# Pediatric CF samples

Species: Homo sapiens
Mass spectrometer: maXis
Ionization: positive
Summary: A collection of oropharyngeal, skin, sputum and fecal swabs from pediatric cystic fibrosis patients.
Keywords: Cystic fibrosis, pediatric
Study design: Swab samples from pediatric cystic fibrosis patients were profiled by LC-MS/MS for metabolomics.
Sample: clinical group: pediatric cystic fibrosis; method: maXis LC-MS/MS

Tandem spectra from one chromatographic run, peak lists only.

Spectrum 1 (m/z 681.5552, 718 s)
mz:227.197 int:3, mz:243.100 int:3, mz:283.264 int:12, mz:284.266 int:6, mz:337.103 int:47, mz:338.106 int:11, mz:365.134 int:100, mz:366.140 int:25, mz:367.140 int:6, mz:395.252 int:6, mz:665.633 int:3, mz:678.553 int:3, mz:679.540 int:14, mz:681.561 int:33.

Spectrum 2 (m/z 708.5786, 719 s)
mz:163.146 int:4, mz:183.133 int:4, mz:245.149 int:4, mz:251.171 int:3, mz:309.278 int:4, mz:310.282 int:5, mz:311.292 int:4, mz:312.294 int:7, mz:365.136 int:100, mz:366.141 int:21, mz:367.221 int:4, mz:609.076 int:3, mz:705.548 int:4, mz:708.575 int:35.

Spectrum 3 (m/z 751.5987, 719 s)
mz:133.085 int:18, mz:207.093 int:10, mz:233.118 int:13, mz:235.165 int:11, mz:283.260 int:15, mz:309.277 int:22, mz:423.351 int:13, mz:445.300 int:11, mz:747.589 int:11, mz:747.674 int:12, mz:748.606 int:18, mz:749.565 int:26, mz:749.621 int:17, mz:751.605 int:100.

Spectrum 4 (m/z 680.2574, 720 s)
mz:283.262 int:25, mz:284.268 int:9, mz:328.226 int:2, mz:337.104 int:61, mz:338.110 int:4, mz:365.135 int:100, mz:366.136 int:27, mz:367.148 int:3, mz:395.254 int:3, mz:396.261 int:3, mz:397.276 int:3, mz:678.521 int:2.

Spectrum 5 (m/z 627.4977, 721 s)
mz:105.067 int:9, mz:121.065 int:8, mz:123.083 int:9, mz:151.110 int:12, mz:163.109 int:10, mz:283.263 int:19, mz:319.187 int:70, mz:325.273 int:9, mz:343.222 int:100, mz:344.225 int:15, mz:371.255 int:19, mz:623.461 int:9, mz:624.465 int:9, mz:625.493 int:20.

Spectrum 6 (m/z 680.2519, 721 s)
mz:227.202 int:3, mz:262.255 int:4, mz:283.260 int:21, mz:284.266 int:5, mz:285.271 int:3, mz:337.104 int:61, mz:338.104 int:14, mz:365.134 int:100, mz:365.183 int:3, mz:366.139 int:27, mz:395.254 int:5, mz:397.272 int:2, mz:398.267 int:2, mz:425.312 int:2.

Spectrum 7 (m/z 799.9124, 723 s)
mz:117.092 int:61, mz:157.125 int:47, mz:175.131 int:84, mz:186.122 int:45, mz:233.171 int:100, mz:273.184 int:51, mz:291.213 int:36, mz:447.292 int:37, mz:505.330 int:43, mz:621.412 int:34, mz:679.460 int:42, mz:737.500 int:47, mz:795.544 int:30, mz:797.625 int:41.

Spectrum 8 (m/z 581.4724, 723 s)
mz:105.068 int:5, mz:109.063 int:5, mz:124.085 int:5, mz:183.101 int:5, mz:191.176 int:5, mz:251.206 int:6, mz:262.250 int:18, mz:280.259 int:7, mz:282.327 int:5, mz:285.216 int:5, mz:301.178 int:10, mz:323.180 int:5, mz:579.486 int:13, mz:581.472 int:100.

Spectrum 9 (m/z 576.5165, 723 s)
mz:107.092 int:12, mz:111.122 int:8, mz:133.085 int:9, mz:227.198 int:100, mz:235.129 int:33, mz:242.902 int:8, mz:261.107 int:12, mz:269.250 int:12, mz:322.261 int:9, mz:337.100 int:25, mz:338.103 int:12, mz:365.133 int:29, mz:573.447 int:12, mz:574.477 int:14.

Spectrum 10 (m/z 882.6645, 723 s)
mz:273.182 int:9, mz:299.231 int:9, mz:311.297 int:8, mz:312.297 int:10, mz:337.107 int:13, mz:496.830 int:8, mz:525.308 int:8, mz:878.709 int:11, mz:879.642 int:22, mz:879.677 int:16, mz:880.249 int:10, mz:880.652 int:38, mz:880.941 int:9, mz:882.663 int:100.

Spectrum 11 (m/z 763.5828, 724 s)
mz:143.093 int:12, mz:175.133 int:16, mz:206.140 int:15, mz:215.162 int:15, mz:241.214 int:13, mz:302.211 int:20, mz:309.277 int:26, mz:445.290 int:26, mz:481.369 int:13, mz:503.315 int:14, mz:621.438 int:13, mz:761.556 int:33, mz:761.593 int:31, mz:763.576 int:100.

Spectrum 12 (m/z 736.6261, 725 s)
mz:115.074 int:6, mz:117.090 int:17, mz:153.091 int:6, mz:157.126 int:6, mz:175.138 int:6, mz:255.230 int:100, mz:273.184 int:6, mz:283.264 int:21, mz:283.294 int:6, mz:284.269 int:10, mz:453.299 int:7, mz:563.379 int:7, mz:679.462 int:7, mz:734.566 int:7.

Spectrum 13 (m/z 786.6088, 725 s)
mz:184.073 int:43, mz:187.153 int:22, mz:190.168 int:16, mz:193.115 int:20, mz:299.259 int:24, mz:337.109 int:18, mz:445.227 int:30, mz:501.284 int:19, mz:531.405 int:18, mz:533.401 int:16, mz:783.618 int:42, mz:784.601 int:30, mz:784.661 int:18, mz:786.615 int:100.

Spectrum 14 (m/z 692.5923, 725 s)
mz:121.100 int:15, mz:127.072 int:10, mz:151.112 int:16, mz:189.162 int:10, mz:193.120 int:12, mz:255.231 int:100, mz:256.244 int:10, mz:263.162 int:16, mz:283.264 int:46, mz:297.276 int:36, mz:383.207 int:10, mz:405.250 int:22, mz:435.282 int:16, mz:690.550 int:20.

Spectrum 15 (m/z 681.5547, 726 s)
mz:207.138 int:4, mz:283.262 int:7, mz:284.266 int:4, mz:337.105 int:42, mz:338.108 int:6, mz:339.108 int:4, mz:365.134 int:100, mz:366.139 int:29, mz:367.140 int:5, mz:397.271 int:15, mz:398.271 int:5, mz:399.216 int:3, mz:679.553 int:11, mz:681.557 int:32.

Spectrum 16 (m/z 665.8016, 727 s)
mz:117.093 int:8, mz:157.122 int:5, mz:175.133 int:12, mz:186.121 int:4, mz:215.145 int:4, mz:233.175 int:6, mz:389.251 int:6, mz:447.292 int:8, mz:503.311 int:4, mz:505.334 int:10, mz:564.377 int:4, mz:621.418 int:7, mz:622.427 int:3, mz:663.551 int:100.

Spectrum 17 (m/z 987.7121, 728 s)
mz:117.091 int:30, mz:157.121 int:17, mz:175.134 int:46, mz:233.174 int:29, mz:244.167 int:18, mz:291.213 int:25, mz:302.205 int:21, mz:505.332 int:21, mz:853.569 int:17, mz:984.737 int:37, mz:985.240 int:25, mz:985.734 int:28, mz:986.207 int:17, mz:987.711 int:100.

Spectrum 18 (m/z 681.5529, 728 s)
mz:262.251 int:3, mz:283.263 int:10, mz:284.264 int:4, mz:337.104 int:50, mz:338.106 int:8, mz:345.203 int:3, mz:365.136 int:100, mz:366.141 int:37, mz:397.270 int:18, mz:398.271 int:4, mz:401.237 int:3, mz:678.565 int:3, mz:679.538 int:9, mz:681.561 int:43.

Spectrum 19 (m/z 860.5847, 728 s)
mz:117.088 int:9, mz:215.133 int:7, mz:233.172 int:8, mz:310.218 int:7, mz:549.428 int:9, mz:554.360 int:6, mz:697.623 int:7, mz:737.497 int:8, mz:792.598 int:100, mz:793.600 int:46, mz:794.616 int:20, mz:814.573 int:11, mz:857.670 int:11, mz:858.641 int:7.

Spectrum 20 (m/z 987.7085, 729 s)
mz:115.074 int:12, mz:117.092 int:19, mz:157.124 int:25, mz:175.134 int:45, mz:233.172 int:22, mz:264.181 int:13, mz:291.212 int:21, mz:302.206 int:17, mz:331.734 int:13, mz:621.418 int:11, mz:984.720 int:31, mz:985.232 int:22, mz:985.724 int:18, mz:987.711 int:100.

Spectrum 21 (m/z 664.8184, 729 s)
mz:115.074 int:30, mz:175.132 int:83, mz:215.145 int:37, mz:233.173 int:100, mz:312.296 int:29, mz:331.205 int:32, mz:365.133 int:32, mz:389.245 int:65, mz:409.264 int:32, mz:447.298 int:57, mz:505.332 int:70, mz:563.375 int:68, mz:564.377 int:30, mz:621.419 int:58.

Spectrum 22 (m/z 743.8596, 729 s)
mz:115.074 int:20, mz:117.092 int:24, mz:157.124 int:15, mz:175.131 int:16, mz:233.172 int:13, mz:302.203 int:12, mz:438.283 int:14, mz:505.331 int:17, mz:554.380 int:15, mz:621.415 int:12, mz:679.463 int:14, mz:737.504 int:12, mz:740.596 int:21, mz:741.583 int:100.

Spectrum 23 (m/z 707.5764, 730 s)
mz:135.113 int:4, mz:233.220 int:4, mz:309.280 int:11, mz:310.285 int:5, mz:311.292 int:7, mz:337.104 int:5, mz:361.243 int:4, mz:365.134 int:100, mz:366.138 int:24, mz:367.139 int:4, mz:447.343 int:3, mz:453.302 int:4, mz:704.512 int:5, mz:707.574 int:40.

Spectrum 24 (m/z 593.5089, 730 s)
mz:113.059 int:1, mz:118.075 int:1, mz:151.109 int:1, mz:227.199 int:1, mz:241.212 int:1, mz:255.226 int:1, mz:283.263 int:5, mz:284.264 int:6, mz:285.230 int:1, mz:285.267 int:1, mz:467.351 int:1, mz:591.397 int:1, mz:591.488 int:2, mz:593.510 int:100.

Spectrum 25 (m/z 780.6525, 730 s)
mz:129.072 int:3, mz:184.082 int:4, mz:221.131 int:4, mz:255.230 int:100, mz:256.233 int:21, mz:271.267 int:3, mz:283.259 int:13, mz:297.278 int:3, mz:315.285 int:3, mz:388.318 int:3, mz:643.464 int:5, mz:777.615 int:4, mz:778.579 int:3, mz:780.655 int:20.

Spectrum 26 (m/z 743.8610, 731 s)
mz:157.122 int:19, mz:175.132 int:36, mz:233.172 int:12, mz:273.181 int:15, mz:273.206 int:11, mz:438.280 int:11, mz:447.293 int:20, mz:496.337 int:11, mz:505.338 int:13, mz:563.371 int:15, mz:621.416 int:16, mz:679.461 int:15, mz:740.592 int:14, mz:741.584 int:100.

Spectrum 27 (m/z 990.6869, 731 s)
mz:117.094 int:21, mz:157.120 int:18, mz:175.129 int:18, mz:215.146 int:19, mz:273.188 int:26, mz:418.789 int:16, mz:563.375 int:17, mz:679.449 int:21, mz:986.712 int:17, mz:987.201 int:35, mz:987.713 int:100, mz:988.207 int:59, mz:988.685 int:45, mz:990.689 int:71.

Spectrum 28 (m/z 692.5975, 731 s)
mz:255.229 int:100, mz:256.235 int:22, mz:283.263 int:28, mz:284.260 int:7, mz:297.275 int:28, mz:309.272 int:10, mz:377.225 int:8, mz:383.221 int:7, mz:631.470 int:9, mz:667.440 int:11, mz:667.777 int:16, mz:668.125 int:14, mz:689.514 int:9, mz:690.553 int:10.

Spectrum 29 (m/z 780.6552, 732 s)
mz:195.130 int:2, mz:207.134 int:2, mz:221.137 int:3, mz:241.204 int:3, mz:255.231 int:100, mz:256.234 int:11, mz:283.263 int:12, mz:297.284 int:3, mz:315.286 int:2, mz:353.240 int:3, mz:498.328 int:2, mz:777.614 int:4, mz:778.598 int:4, mz:780.653 int:21.

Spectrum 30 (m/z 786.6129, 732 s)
mz:117.092 int:22, mz:175.145 int:13, mz:178.120 int:10, mz:184.073 int:35, mz:255.232 int:15, mz:256.236 int:12, mz:265.235 int:10, mz:307.263 int:11, mz:445.229 int:24, mz:782.651 int:15, mz:783.596 int:17, mz:783.637 int:25, mz:784.606 int:14, mz:786.617 int:100.

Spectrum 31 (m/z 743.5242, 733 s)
mz:117.091 int:13, mz:157.121 int:17, mz:159.137 int:12, mz:175.131 int:28, mz:233.180 int:18, mz:291.217 int:12, mz:389.259 int:13, mz:447.298 int:16, mz:448.295 int:15, mz:505.339 int:17, mz:621.421 int:23, mz:737.491 int:15, mz:740.595 int:18, mz:741.582 int:100.

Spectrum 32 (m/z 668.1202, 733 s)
mz:117.091 int:28, mz:233.176 int:47, mz:389.250 int:40, mz:409.265 int:26, mz:438.282 int:25, mz:447.291 int:79, mz:505.332 int:33, mz:563.376 int:48, mz:621.419 int:30, mz:622.417 int:25, mz:664.557 int:79, mz:665.561 int:100, mz:666.568 int:51, mz:668.122 int:74.

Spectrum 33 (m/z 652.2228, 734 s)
mz:101.062 int:2, mz:255.231 int:4, mz:311.198 int:2, mz:337.103 int:100, mz:338.106 int:16, mz:369.235 int:5.

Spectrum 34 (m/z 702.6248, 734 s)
mz:133.090 int:7, mz:158.964 int:11, mz:175.102 int:7, mz:309.278 int:100, mz:310.281 int:27, mz:311.293 int:8, mz:365.132 int:23, mz:403.252 int:7, mz:447.289 int:7, mz:631.479 int:8, mz:632.465 int:17, mz:698.554 int:8, mz:699.566 int:24, mz:700.550 int:14.

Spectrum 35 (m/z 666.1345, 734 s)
mz:115.076 int:11, mz:117.090 int:20, mz:175.132 int:26, mz:186.123 int:15, mz:215.145 int:14, mz:233.174 int:22, mz:273.187 int:13, mz:389.250 int:17, mz:447.294 int:30, mz:505.332 int:19, mz:563.375 int:21, mz:621.416 int:17, mz:663.553 int:100, mz:664.556 int:58.

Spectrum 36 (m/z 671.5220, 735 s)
mz:281.142 int:19, mz:329.240 int:12, mz:387.246 int:100, mz:388.251 int:20, mz:602.509 int:31, mz:603.505 int:11, mz:667.459 int:17, mz:667.794 int:46, mz:668.125 int:78, mz:668.454 int:55, mz:668.791 int:21, mz:669.512 int:16, mz:669.546 int:14, mz:671.515 int:40.

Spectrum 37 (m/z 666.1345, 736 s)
mz:117.091 int:30, mz:175.132 int:29, mz:186.123 int:18, mz:215.146 int:13, mz:233.173 int:22, mz:244.166 int:13, mz:389.247 int:21, mz:438.292 int:13, mz:447.291 int:26, mz:505.332 int:28, mz:563.374 int:25, mz:621.416 int:23, mz:663.551 int:100, mz:664.554 int:53.

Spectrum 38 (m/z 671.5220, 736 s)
mz:263.127 int:18, mz:281.136 int:35, mz:309.279 int:23, mz:387.249 int:100, mz:388.258 int:15, mz:602.505 int:25, mz:667.443 int:20, mz:667.790 int:86, mz:668.119 int:88, mz:668.447 int:59, mz:668.788 int:40, mz:669.125 int:24, mz:669.452 int:16, mz:671.523 int:86.

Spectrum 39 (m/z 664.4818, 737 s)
mz:117.091 int:89, mz:157.120 int:48, mz:175.132 int:96, mz:186.123 int:64, mz:233.175 int:100, mz:291.213 int:43, mz:389.252 int:63, mz:409.266 int:32, mz:438.288 int:38, mz:447.291 int:90, mz:505.331 int:81, mz:563.374 int:72, mz:564.378 int:30, mz:621.418 int:80.

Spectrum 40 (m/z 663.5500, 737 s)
mz:117.090 int:16, mz:175.132 int:23, mz:233.174 int:16, mz:371.241 int:10, mz:380.248 int:11, mz:389.249 int:19, mz:447.289 int:32, mz:448.297 int:9, mz:467.312 int:11, mz:505.335 int:27, mz:506.337 int:10, mz:563.375 int:30, mz:621.417 int:26, mz:663.549 int:100.

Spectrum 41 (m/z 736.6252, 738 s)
mz:113.130 int:3, mz:255.230 int:100, mz:256.233 int:16, mz:257.232 int:3, mz:283.259 int:6, mz:298.282 int:3, mz:309.278 int:3, mz:310.285 int:3, mz:429.275 int:3, mz:453.291 int:3, mz:733.552 int:3, mz:734.580 int:7, mz:734.628 int:5, mz:736.625 int:15.

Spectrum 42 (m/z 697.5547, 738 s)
mz:125.059 int:3, mz:205.123 int:4, mz:255.230 int:6, mz:256.235 int:6, mz:257.233 int:3, mz:309.283 int:4, mz:355.274 int:4, mz:385.238 int:3, mz:413.303 int:5, mz:415.277 int:5, mz:631.464 int:4, mz:632.466 int:4, mz:695.577 int:15, mz:697.555 int:100.

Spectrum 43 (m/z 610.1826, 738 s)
mz:147.116 int:15, mz:151.115 int:16, mz:225.142 int:11, mz:239.098 int:15, mz:285.012 int:26, mz:299.060 int:66, mz:299.159 int:11, mz:309.276 int:100, mz:311.198 int:11, mz:355.066 int:47, mz:356.067 int:30, mz:418.986 int:22, mz:607.487 int:15, mz:608.160 int:17.

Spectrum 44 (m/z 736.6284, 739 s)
mz:115.077 int:3, mz:183.210 int:4, mz:241.219 int:4, mz:255.231 int:100, mz:256.235 int:20, mz:257.241 int:4, mz:283.259 int:14, mz:284.267 int:5, mz:297.285 int:3, mz:298.281 int:4, mz:395.300 int:3, mz:453.305 int:3, mz:733.588 int:3, mz:736.627 int:7.

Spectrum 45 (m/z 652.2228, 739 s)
mz:255.230 int:7, mz:256.236 int:3, mz:337.103 int:100, mz:338.107 int:22, mz:339.109 int:5, mz:369.240 int:4.

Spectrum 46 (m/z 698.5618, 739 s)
mz:151.113 int:11, mz:201.167 int:15, mz:215.018 int:12, mz:256.237 int:18, mz:309.276 int:31, mz:383.218 int:12, mz:387.251 int:31, mz:388.254 int:11, mz:415.250 int:14, mz:627.425 int:12, mz:631.472 int:23, mz:695.574 int:51, mz:696.577 int:23, mz:698.557 int:100.

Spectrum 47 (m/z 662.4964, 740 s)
mz:115.075 int:35, mz:117.090 int:65, mz:157.121 int:43, mz:175.131 int:82, mz:186.123 int:31, mz:233.174 int:100, mz:291.213 int:44, mz:309.274 int:53, mz:311.292 int:39, mz:389.253 int:45, mz:447.289 int:82, mz:505.333 int:65, mz:563.374 int:58, mz:621.417 int:72.

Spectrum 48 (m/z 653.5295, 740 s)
mz:135.080 int:2, mz:283.261 int:2, mz:337.103 int:100, mz:338.106 int:15, mz:343.224 int:2, mz:369.239 int:10, mz:370.250 int:2, mz:651.517 int:4, mz:651.547 int:5, mz:653.525 int:27.

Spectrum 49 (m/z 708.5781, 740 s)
mz:125.096 int:4, mz:207.136 int:3, mz:226.948 int:3, mz:279.160 int:5, mz:283.265 int:5, mz:297.179 int:4, mz:361.242 int:9, mz:362.238 int:3, mz:365.135 int:100, mz:366.139 int:22, mz:639.489 int:4, mz:705.421 int:3, mz:705.550 int:7, mz:708.584 int:15.

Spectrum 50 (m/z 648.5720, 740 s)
mz:255.229 int:20, mz:256.235 int:7, mz:283.259 int:3, mz:337.104 int:100, mz:338.106 int:14.

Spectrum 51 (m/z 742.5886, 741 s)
mz:117.088 int:15, mz:215.020 int:13, mz:233.176 int:30, mz:389.250 int:16, mz:395.364 int:13, mz:409.263 int:11, mz:447.286 int:13, mz:467.308 int:19, mz:505.328 int:20, mz:563.381 int:13, mz:738.500 int:18, mz:739.597 int:42, mz:740.600 int:22, mz:742.583 int:100.

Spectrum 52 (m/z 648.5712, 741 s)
mz:135.119 int:2, mz:255.232 int:28, mz:256.235 int:5, mz:283.267 int:4, mz:337.102 int:100, mz:338.107 int:12.

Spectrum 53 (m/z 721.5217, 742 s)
mz:309.278 int:17, mz:310.278 int:11, mz:315.288 int:10, mz:437.295 int:10, mz:465.350 int:11, mz:497.262 int:9, mz:497.282 int:10, mz:609.407 int:21, mz:651.530 int:9, mz:668.110 int:11, mz:718.583 int:8, mz:719.500 int:10, mz:719.553 int:38, mz:721.520 int:100.

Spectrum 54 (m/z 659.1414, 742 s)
mz:117.090 int:18, mz:175.134 int:8, mz:233.174 int:15, mz:283.261 int:7, mz:309.277 int:100, mz:310.281 int:31, mz:311.289 int:21, mz:389.249 int:9, mz:447.298 int:10, mz:459.373 int:7, mz:505.328 int:8, mz:621.413 int:8, mz:656.544 int:10, mz:657.505 int:21.

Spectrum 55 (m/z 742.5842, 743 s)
mz:175.134 int:18, mz:215.142 int:18, mz:233.175 int:26, mz:256.229 int:13, mz:257.238 int:16, mz:283.264 int:16, mz:360.255 int:13, mz:397.387 int:17, mz:496.328 int:16, mz:554.876 int:14, mz:737.487 int:17, mz:739.573 int:36, mz:740.598 int:26, mz:742.584 int:100.

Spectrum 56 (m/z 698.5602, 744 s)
mz:111.108 int:7, mz:151.111 int:6, mz:233.077 int:9, mz:245.114 int:7, mz:289.177 int:7, mz:307.268 int:9, mz:413.277 int:7, mz:512.460 int:6, mz:631.480 int:7, mz:695.488 int:9, mz:695.575 int:37, mz:696.439 int:6, mz:696.578 int:22, mz:698.563 int:100.

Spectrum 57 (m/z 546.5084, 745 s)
mz:133.100 int:7, mz:216.929 int:6, mz:227.197 int:9, mz:235.128 int:5, mz:255.235 int:8, mz:259.169 int:6, mz:262.262 int:7, mz:283.263 int:100, mz:284.267 int:30, mz:285.223 int:7, mz:313.869 int:7, mz:337.102 int:31, mz:338.108 int:8, mz:531.384 int:5.

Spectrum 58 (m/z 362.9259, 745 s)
mz:105.034 int:100, mz:106.038 int:17, mz:107.039 int:6, mz:153.065 int:8, mz:163.074 int:19, mz:180.134 int:7, mz:361.187 int:5.

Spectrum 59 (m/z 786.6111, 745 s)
mz:115.079 int:27, mz:149.132 int:25, mz:184.073 int:81, mz:255.232 int:51, mz:307.261 int:47, mz:445.236 int:23, mz:446.226 int:18, mz:531.408 int:31, mz:783.577 int:26, mz:783.620 int:28, mz:784.601 int:32, mz:784.674 int:24, mz:785.038 int:23, mz:786.621 int:100.

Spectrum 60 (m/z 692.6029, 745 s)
mz:89.063 int:3, mz:133.085 int:6, mz:239.147 int:3, mz:255.231 int:100, mz:256.236 int:14, mz:257.234 int:3, mz:283.264 int:11, mz:284.264 int:5, mz:297.276 int:6, mz:309.276 int:4, mz:667.461 int:4, mz:667.793 int:5, mz:668.463 int:3, mz:689.547 int:6.
